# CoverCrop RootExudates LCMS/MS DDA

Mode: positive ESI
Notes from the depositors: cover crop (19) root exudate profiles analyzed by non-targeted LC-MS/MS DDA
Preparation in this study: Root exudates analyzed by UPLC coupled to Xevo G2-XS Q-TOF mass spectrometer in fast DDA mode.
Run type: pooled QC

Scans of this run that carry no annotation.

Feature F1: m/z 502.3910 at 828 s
133.060: 15;
133.066: 21;
134.068: 18;
134.076: 14;
135.077: 16;
135.086: 28;
176.136: 16;
180.060: 14;
191.039: 30;
216.084: 17;
235.094: 22;
241.055: 14;
241.190: 17;
277.155: 15;
280.160: 25;
295.164: 43;
295.180: 38;
379.804: 19;
410.301: 14;
441.438: 15;
502.386: 100

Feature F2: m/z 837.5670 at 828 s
117.091: 2;
137.109: 2;
197.105: 2;
197.116: 3;
329.092: 3;
429.190: 2;
454.176: 3;
567.470: 3;
577.344: 2;
581.419: 2;
618.393: 2;
648.755: 2;
664.556: 3;
683.511: 3;
745.634: 5;
771.077: 5;
819.570: 3;
837.573: 100

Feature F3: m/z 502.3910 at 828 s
111.076: 10;
167.060: 10;
284.159: 12;
285.237: 10;
295.178: 11;
295.186: 21;
303.225: 10;
308.140: 13;
379.803: 24;
416.222: 11;
442.410: 12;
458.285: 10;
458.408: 20;
466.424: 15;
502.389: 100

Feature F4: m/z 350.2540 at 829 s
111.076: 43;
111.122: 48;
134.109: 55;
146.066: 55;
148.113: 90;
165.093: 62;
169.088: 48;
184.111: 57;
193.080: 45;
193.129: 50;
210.185: 48;
222.125: 48;
223.137: 48;
234.124: 88;
252.180: 60;
255.115: 57;
266.111: 100;
270.054: 57;
275.900: 95;
277.138: 45;
279.274: 50;
307.151: 50

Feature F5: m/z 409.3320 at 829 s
93.066: 5;
93.077: 6;
97.105: 5;
101.038: 4;
107.084: 5;
137.133: 6;
139.919: 5;
149.134: 5;
181.161: 6;
201.162: 12;
207.113: 6;
228.230: 5;
235.249: 8;
252.087: 4;
276.276: 5;
298.309: 4;
303.315: 8;
360.391: 7;
368.131: 6;
368.389: 100;
369.403: 27;
373.156: 5

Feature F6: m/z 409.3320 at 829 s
81.076: 7;
88.072: 3;
95.084: 3;
99.087: 4;
107.083: 6;
119.088: 2;
121.100: 3;
137.134: 3;
152.013: 2;
152.158: 3;
207.222: 3;
233.180: 5;
250.078: 3;
364.239: 3;
368.379: 33;
368.391: 100;
368.420: 4;
369.247: 3;
369.288: 3;
369.394: 43;
369.410: 15

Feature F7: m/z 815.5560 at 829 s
117.091: 2;
175.134: 4;
185.129: 2;
186.128: 2;
233.172: 4;
505.325: 2;
586.380: 3;
619.333: 3;
665.055: 2;
673.426: 2;
693.661: 2;
750.637: 2;
778.421: 2;
781.393: 2;
809.463: 2;
815.558: 100

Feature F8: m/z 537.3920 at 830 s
71.091: 33;
91.051: 41;
109.098: 33;
143.114: 49;
149.135: 30;
175.112: 84;
204.010: 29;
259.255: 30;
260.147: 100;
281.291: 44;
282.272: 33;
298.212: 33;
301.219: 32;
372.260: 35;
384.140: 29;
416.206: 30

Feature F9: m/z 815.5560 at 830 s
118.095: 1;
175.134: 3;
313.233: 1;
355.287: 1;
376.376: 1;
411.190: 1;
440.746: 2;
505.011: 1;
531.011: 1;
533.729: 1;
560.536: 1;
570.795: 1;
622.593: 2;
702.574: 1;
715.205: 1;
749.476: 3;
773.487: 1;
781.514: 1;
815.557: 100

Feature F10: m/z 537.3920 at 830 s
131.075: 100;
161.130: 50;
250.182: 67;
281.761: 86;
302.848: 56;
342.009: 50;
455.941: 56;
464.074: 53;
467.248: 61;
494.406: 100;
494.978: 72

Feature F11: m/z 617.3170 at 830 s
131.121: 40;
143.072: 36;
150.146: 34;
158.096: 36;
197.126: 38;
261.216: 34;
281.129: 34;
349.191: 100;
421.972: 72;
450.299: 49;
470.892: 81;
516.951: 47;
571.348: 40;
600.551: 42

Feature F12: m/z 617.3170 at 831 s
133.094: 100;
161.104: 52;
183.183: 40;
210.971: 37;
267.279: 44;
337.248: 37;
359.346: 50;
460.379: 40;
517.393: 50;
534.409: 52;
535.255: 40;
537.446: 37;
544.425: 54;
547.922: 44;
576.955: 42;
600.434: 37

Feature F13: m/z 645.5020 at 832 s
101.065: 54;
135.117: 64;
182.113: 56;
272.246: 72;
284.252: 46;
369.359: 72;
387.241: 64;
387.298: 46;
409.212: 54;
411.364: 62;
445.291: 69;
449.704: 49;
460.291: 100;
605.418: 56;
608.443: 77

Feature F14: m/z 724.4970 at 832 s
279.091: 3;
314.198: 2;
493.251: 2;
567.333: 17;
568.318: 4;
606.367: 3;
607.394: 3;
623.381: 48;
623.408: 13;
624.376: 5;
624.401: 9;
627.335: 2;
646.728: 3;
661.436: 7;
661.459: 3;
662.437: 3;
662.456: 5;
666.001: 2;
679.452: 100;
679.492: 6;
680.457: 72;
681.457: 4

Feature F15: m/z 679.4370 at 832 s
361.184: 7;
377.307: 9;
495.257: 16;
511.245: 24;
511.263: 28;
512.260: 17;
552.322: 10;
567.326: 100;
568.326: 54;
605.379: 32;
606.371: 17;
606.391: 13;
606.413: 8;
623.392: 91;
624.367: 21;
624.394: 33;
643.477: 10;
661.438: 69;
661.499: 9;
662.421: 10;
662.454: 27;
679.446: 96

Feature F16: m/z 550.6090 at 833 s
91.052: 7;
131.067: 8;
220.140: 7;
305.187: 12;
339.250: 8;
340.313: 8;
365.226: 10;
415.197: 8;
439.201: 8;
441.416: 10;
468.979: 8;
470.425: 15;
494.239: 8;
523.429: 7;
550.616: 100

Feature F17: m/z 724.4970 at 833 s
278.173: 2;
567.325: 7;
605.365: 2;
623.391: 50;
624.376: 6;
624.399: 5;
661.433: 8;
662.450: 5;
679.447: 100;
680.454: 52

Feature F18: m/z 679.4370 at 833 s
439.205: 15;
441.956: 10;
480.373: 16;
495.249: 10;
495.268: 18;
511.249: 17;
511.271: 30;
549.330: 10;
550.324: 13;
551.334: 14;
567.324: 89;
567.343: 30;
568.330: 15;
605.382: 32;
606.371: 17;
607.385: 13;
623.385: 100;
623.412: 22;
624.381: 33;
661.432: 87;
661.462: 39;
662.452: 32

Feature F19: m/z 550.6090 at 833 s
100.107: 26;
116.871: 30;
123.116: 26;
127.073: 41;
157.097: 48;
281.054: 38;
291.220: 28;
385.196: 46;
409.759: 30;
438.305: 28;
439.187: 26;
439.215: 29;
447.105: 67;
455.212: 26;
477.566: 48;
494.248: 26;
495.263: 94;
504.347: 100;
505.331: 38;
510.352: 32;
511.268: 26;
523.480: 29

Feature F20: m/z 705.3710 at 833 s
101.103: 1;
158.133: 1;
202.168: 1;
203.176: 1;
279.102: 1;
280.093: 2;
281.238: 1;
298.094: 1;
471.348: 1;
531.317: 1;
551.067: 1;
587.421: 1;
593.285: 1;
607.393: 3;
615.571: 1;
663.436: 1;
663.483: 2;
665.013: 3;
665.448: 1;
705.380: 100

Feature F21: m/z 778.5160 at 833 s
100.112: 99;
244.094: 51;
244.163: 74;
310.274: 48;
320.268: 48;
368.220: 51;
427.308: 46;
517.306: 46;
547.714: 79;
549.388: 46;
555.876: 84;
620.513: 46;
624.365: 51;
641.234: 53;
679.432: 60;
679.454: 100;
763.570: 48

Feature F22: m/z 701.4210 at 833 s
127.072: 42;
133.082: 30;
166.201: 37;
226.253: 100;
248.166: 51;
264.237: 32;
305.232: 32;
309.201: 34;
389.322: 61;
446.318: 44;
478.438: 34;
503.308: 41;
547.798: 37;
548.300: 37;
600.453: 32;
611.498: 32;
628.485: 34;
640.885: 36;
661.354: 37;
674.466: 32;
683.501: 39;
684.564: 90

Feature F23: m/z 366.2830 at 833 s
135.047: 58;
179.076: 49;
196.180: 23;
214.157: 19;
224.209: 21;
239.093: 20;
246.226: 19;
253.043: 21;
279.166: 22;
284.295: 100;
301.250: 21;
305.141: 21;
308.146: 22;
317.325: 19;
321.162: 20;
366.287: 79

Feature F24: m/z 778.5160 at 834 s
74.099: 2;
219.137: 2;
289.205: 2;
372.107: 3;
432.742: 2;
476.248: 2;
494.467: 2;
495.365: 2;
523.438: 2;
525.641: 3;
624.370: 3;
661.427: 2;
662.466: 2;
667.346: 2;
680.461: 3;
696.959: 2;
715.487: 4;
722.177: 2;
736.956: 2;
742.632: 2;
764.409: 2;
778.524: 100

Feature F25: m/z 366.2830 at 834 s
133.094: 42;
140.080: 46;
148.093: 42;
151.075: 36;
179.119: 100;
193.112: 50;
222.112: 36;
224.152: 40;
246.871: 36;
247.225: 74;
280.203: 40;
285.309: 68;
324.981: 40;
336.114: 56

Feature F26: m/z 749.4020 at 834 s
99.040: 1;
149.100: 1;
165.106: 1;
177.137: 2;
271.191: 2;
357.148: 1;
393.166: 1;
402.250: 1;
443.922: 1;
452.318: 1;
477.085: 1;
614.810: 1;
630.481: 1;
651.486: 1;
686.539: 1;
708.259: 1;
732.677: 1;
749.411: 100

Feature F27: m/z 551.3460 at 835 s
89.063: 73;
125.129: 45;
138.114: 41;
303.185: 64;
333.178: 52;
345.061: 95;
383.174: 52;
438.298: 45;
453.221: 43;
468.671: 75;
470.174: 100;
492.385: 45;
497.470: 45;
503.508: 45;
505.404: 50;
535.407: 43

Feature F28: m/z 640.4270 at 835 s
89.063: 22;
97.071: 61;
100.111: 22;
123.113: 31;
211.165: 100;
271.148: 52;
329.204: 24;
356.163: 28;
485.352: 22;
498.958: 30;
543.378: 31;
581.383: 22;
618.354: 22;
623.503: 22

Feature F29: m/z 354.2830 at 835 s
87.046: 56;
103.073: 35;
109.100: 41;
114.122: 44;
119.098: 63;
213.153: 65;
225.133: 33;
251.096: 33;
261.866: 33;
266.998: 67;
268.103: 33;
284.294: 33;
285.190: 35;
297.150: 35;
308.187: 70;
313.213: 100

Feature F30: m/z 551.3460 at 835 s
125.020: 68;
157.084: 54;
177.110: 83;
253.197: 54;
364.172: 44;
398.334: 100;
495.289: 63;
497.220: 56;
511.421: 49;
526.097: 68;
535.392: 56

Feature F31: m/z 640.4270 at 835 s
137.138: 89;
140.106: 41;
149.021: 39;
173.151: 41;
177.103: 46;
256.243: 59;
279.242: 57;
375.236: 39;
394.143: 78;
490.427: 46;
499.671: 72;
539.438: 41;
597.869: 41;
617.354: 100;
625.446: 48

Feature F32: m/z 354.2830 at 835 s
81.075: 32;
95.088: 29;
133.065: 100;
170.102: 66;
177.156: 28;
192.100: 28;
201.045: 38;
216.092: 32;
218.130: 26;
221.131: 29;
256.119: 37;
268.076: 26;
297.150: 25;
338.167: 25

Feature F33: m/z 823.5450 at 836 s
173.115: 5;
175.135: 5;
204.151: 5;
233.175: 12;
255.147: 7;
291.209: 8;
291.234: 6;
308.241: 5;
387.280: 6;
394.188: 6;
395.386: 9;
400.805: 11;
407.299: 10;
541.400: 6;
567.058: 5;
589.458: 7;
662.509: 8;
697.556: 6;
724.820: 5;
761.482: 5;
764.053: 6;
823.533: 100

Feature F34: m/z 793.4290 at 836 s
59.059: 1;
99.086: 2;
100.114: 1;
117.088: 1;
141.165: 1;
175.142: 1;
233.179: 1;
275.278: 1;
395.065: 1;
467.381: 2;
481.441: 1;
493.392: 1;
508.200: 1;
591.504: 1;
710.972: 1;
793.437: 100

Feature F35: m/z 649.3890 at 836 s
122.102: 21;
297.259: 19;
362.176: 19;
363.170: 18;
367.313: 24;
387.183: 50;
420.240: 24;
443.218: 22;
468.857: 20;
481.447: 45;
517.413: 23;
530.401: 20;
537.286: 64;
538.289: 44;
551.306: 18;
568.934: 20;
593.310: 20;
593.354: 100;
606.499: 19;
608.350: 30;
621.365: 20;
649.395: 71

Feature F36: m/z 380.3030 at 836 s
95.082: 39;
107.066: 39;
121.109: 55;
135.121: 100;
195.102: 49;
225.117: 67;
242.094: 37;
263.122: 57;
292.118: 57;
295.038: 59;
298.302: 43;
324.990: 47;
335.154: 84;
373.216: 51

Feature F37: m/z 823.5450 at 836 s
99.083: 5;
117.090: 5;
157.124: 5;
158.130: 6;
204.148: 7;
233.167: 4;
239.182: 6;
265.143: 8;
350.264: 4;
356.113: 4;
358.269: 9;
368.308: 4;
394.330: 4;
492.005: 4;
528.422: 9;
568.322: 4;
620.368: 4;
727.503: 4;
759.779: 5;
773.086: 4;
779.515: 9;
823.539: 100

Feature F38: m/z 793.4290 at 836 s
111.117: 1;
115.108: 2;
117.087: 1;
129.065: 1;
204.153: 1;
215.155: 2;
244.734: 2;
253.294: 1;
273.109: 1;
299.267: 1;
378.261: 1;
470.367: 2;
493.379: 2;
547.479: 1;
566.035: 1;
592.513: 2;
729.596: 2;
755.468: 2;
775.580: 1;
791.814: 1;
793.437: 100

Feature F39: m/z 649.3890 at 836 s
117.093: 6;
142.088: 6;
173.153: 5;
255.226: 6;
266.997: 6;
281.138: 5;
292.188: 6;
311.334: 6;
316.241: 6;
363.151: 5;
363.266: 7;
369.083: 6;
419.239: 7;
443.227: 7;
443.241: 8;
474.304: 10;
497.279: 7;
537.279: 77;
593.336: 100;
594.332: 11;
608.296: 12;
632.606: 6

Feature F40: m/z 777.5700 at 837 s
128.084: 90;
175.955: 60;
213.159: 63;
215.104: 60;
355.071: 63;
377.203: 73;
406.366: 100;
522.339: 77;
536.246: 83;
549.377: 63;
579.351: 93;
582.387: 87;
588.568: 60;
600.391: 60;
629.479: 80;
670.435: 83;
693.543: 90;
715.596: 70;
728.555: 60

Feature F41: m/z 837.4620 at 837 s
115.075: 3;
186.128: 5;
203.186: 3;
207.142: 7;
217.182: 3;
284.031: 3;
327.263: 4;
385.309: 3;
422.930: 3;
441.307: 3;
483.302: 3;
502.257: 3;
574.451: 3;
613.492: 7;
717.546: 3;
725.271: 3;
738.345: 3;
757.318: 5;
776.560: 3;
788.368: 3;
837.466: 100

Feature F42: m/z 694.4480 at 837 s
117.092: 5;
162.128: 6;
255.221: 6;
367.230: 4;
367.342: 9;
387.175: 13;
410.061: 11;
463.310: 5;
511.232: 6;
521.387: 5;
537.290: 8;
538.284: 4;
593.345: 60;
594.343: 28;
594.373: 10;
602.982: 4;
632.944: 4;
649.401: 100;
650.413: 40;
650.443: 8;
677.435: 5;
694.439: 6

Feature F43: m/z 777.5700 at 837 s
80.952: 9;
160.098: 5;
531.448: 5;
545.287: 7;
642.453: 16;
673.521: 6;
679.534: 5;
697.237: 6;
706.447: 11;
749.568: 9;
759.751: 6;
777.571: 100

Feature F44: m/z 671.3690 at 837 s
107.964: 55;
164.082: 88;
177.120: 73;
242.268: 61;
265.173: 97;
282.238: 64;
285.176: 64;
309.279: 88;
400.334: 61;
427.324: 58;
440.221: 85;
443.288: 85;
481.422: 76;
583.516: 55;
617.427: 58;
626.376: 100;
638.839: 64

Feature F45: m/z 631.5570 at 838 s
115.073: 60;
117.095: 50;
125.093: 50;
133.089: 66;
177.112: 55;
260.164: 87;
394.302: 63;
397.233: 63;
422.362: 100;
425.144: 60;
509.217: 74;
543.371: 50;
587.361: 47

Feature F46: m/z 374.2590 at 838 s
123.116: 69;
163.009: 97;
175.050: 97;
251.966: 90;
267.000: 90;
278.054: 62;
334.166: 100

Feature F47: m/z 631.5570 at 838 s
175.143: 69;
177.095: 53;
200.128: 72;
227.060: 50;
258.064: 53;
319.229: 53;
347.256: 50;
351.225: 56;
352.173: 69;
399.303: 50;
481.182: 50;
567.428: 50;
590.918: 100

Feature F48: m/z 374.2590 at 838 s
148.111: 72;
150.126: 69;
187.071: 86;
202.083: 100;
204.098: 86;
305.936: 93;
314.226: 66

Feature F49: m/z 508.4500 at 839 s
83.083: 5;
100.109: 19;
100.115: 31;
121.107: 4;
137.129: 5;
172.202: 3;
188.153: 3;
239.244: 3;
240.245: 5;
243.850: 6;
252.232: 8;
252.244: 3;
253.227: 3;
253.238: 3;
270.241: 100;
270.255: 23;
270.267: 5;
271.265: 14;
337.357: 3;
468.254: 5;
468.338: 4;
508.457: 4

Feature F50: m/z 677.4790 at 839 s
177.099: 81;
298.196: 56;
449.878: 62;
459.386: 56;
579.413: 59;
605.385: 62;
619.447: 94;
623.485: 100;
631.440: 66;
634.530: 66;
643.706: 81

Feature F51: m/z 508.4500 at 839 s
81.066: 3;
100.110: 5;
135.114: 2;
154.124: 2;
170.161: 2;
231.100: 4;
252.234: 14;
253.236: 3;
257.198: 3;
270.245: 100;
271.241: 5;
271.255: 3;
436.362: 3;
461.887: 3;
467.242: 3;
467.270: 3

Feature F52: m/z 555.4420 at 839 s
72.088: 5;
100.081: 5;
109.102: 5;
131.073: 5;
177.089: 5;
240.269: 5;
277.163: 5;
286.051: 7;
295.183: 11;
301.258: 13;
304.239: 5;
315.187: 5;
323.217: 5;
373.154: 9;
450.391: 6;
474.365: 5;
495.471: 6;
498.223: 5;
515.386: 6;
555.445: 100

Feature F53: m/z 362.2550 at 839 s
109.103: 33;
135.082: 44;
167.107: 44;
184.120: 100;
204.093: 43;
211.151: 54;
267.077: 37;
276.169: 35;
293.022: 39;
305.217: 39;
317.126: 50;
318.114: 43;
346.264: 50;
346.281: 41;
360.277: 54;
362.250: 67

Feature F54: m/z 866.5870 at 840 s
156.177: 3;
233.172: 3;
312.263: 6;
501.504: 5;
519.942: 6;
582.179: 3;
589.485: 3;
610.188: 3;
649.455: 3;
678.470: 3;
781.540: 4;
785.985: 3;
817.686: 5;
820.688: 3;
822.661: 3;
866.593: 100

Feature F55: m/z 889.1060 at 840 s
210.193: 11;
307.216: 5;
309.202: 6;
327.196: 5;
535.009: 5;
611.925: 11;
712.558: 5;
752.169: 11;
772.520: 7;
801.839: 6;
825.681: 5;
850.252: 5;
889.101: 100

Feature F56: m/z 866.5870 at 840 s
171.078: 3;
175.131: 4;
265.183: 3;
435.289: 4;
539.408: 8;
543.032: 4;
555.474: 5;
586.923: 4;
693.041: 6;
707.379: 3;
775.537: 3;
782.478: 3;
803.607: 3;
824.546: 4;
861.640: 4;
866.582: 100

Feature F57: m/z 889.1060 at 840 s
350.260: 3;
585.396: 7;
629.512: 5;
819.625: 4;
889.101: 100

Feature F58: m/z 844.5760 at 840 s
175.135: 2;
297.275: 3;
301.077: 8;
511.400: 3;
598.458: 3;
625.473: 3;
740.434: 3;
771.566: 2;
781.625: 2;
799.557: 3;
844.576: 100

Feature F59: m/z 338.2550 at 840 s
79.055: 42;
99.052: 70;
127.070: 35;
147.029: 35;
164.152: 100;
177.080: 47;
209.143: 40;
210.127: 48;
227.163: 48;
247.236: 35;
249.126: 30;
280.211: 35;
294.117: 37;
297.228: 62;
298.313: 65;
303.295: 48;
320.330: 33

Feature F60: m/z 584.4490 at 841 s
87.043: 29;
89.060: 67;
133.085: 61;
137.066: 48;
239.155: 29;
260.144: 30;
293.208: 41;
326.315: 43;
371.228: 100;
371.242: 28;
400.151: 29;
473.417: 39;
503.296: 26;
529.363: 29;
543.293: 26;
549.436: 26;
556.379: 29

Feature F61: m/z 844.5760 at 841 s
154.118: 4;
421.346: 4;
424.252: 4;
563.562: 6;
604.824: 10;
628.489: 4;
671.174: 8;
692.696: 6;
702.484: 11;
725.446: 5;
737.947: 4;
764.225: 6;
800.612: 6;
808.718: 5;
817.054: 4;
826.736: 4;
828.603: 4;
829.521: 6;
844.565: 100

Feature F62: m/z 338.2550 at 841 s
96.083: 36;
114.093: 71;
134.094: 59;
150.102: 31;
165.063: 34;
183.074: 31;
195.099: 34;
207.102: 38;
211.137: 31;
226.111: 34;
237.077: 100;
241.027: 33;
249.077: 31;
277.135: 33;
295.227: 31;
296.196: 53

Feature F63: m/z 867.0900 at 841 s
186.127: 3;
243.152: 2;
425.285: 3;
624.000: 2;
649.446: 3;
737.503: 2;
768.570: 2;
786.918: 2;
811.583: 2;
825.538: 2;
861.615: 3;
867.092: 100
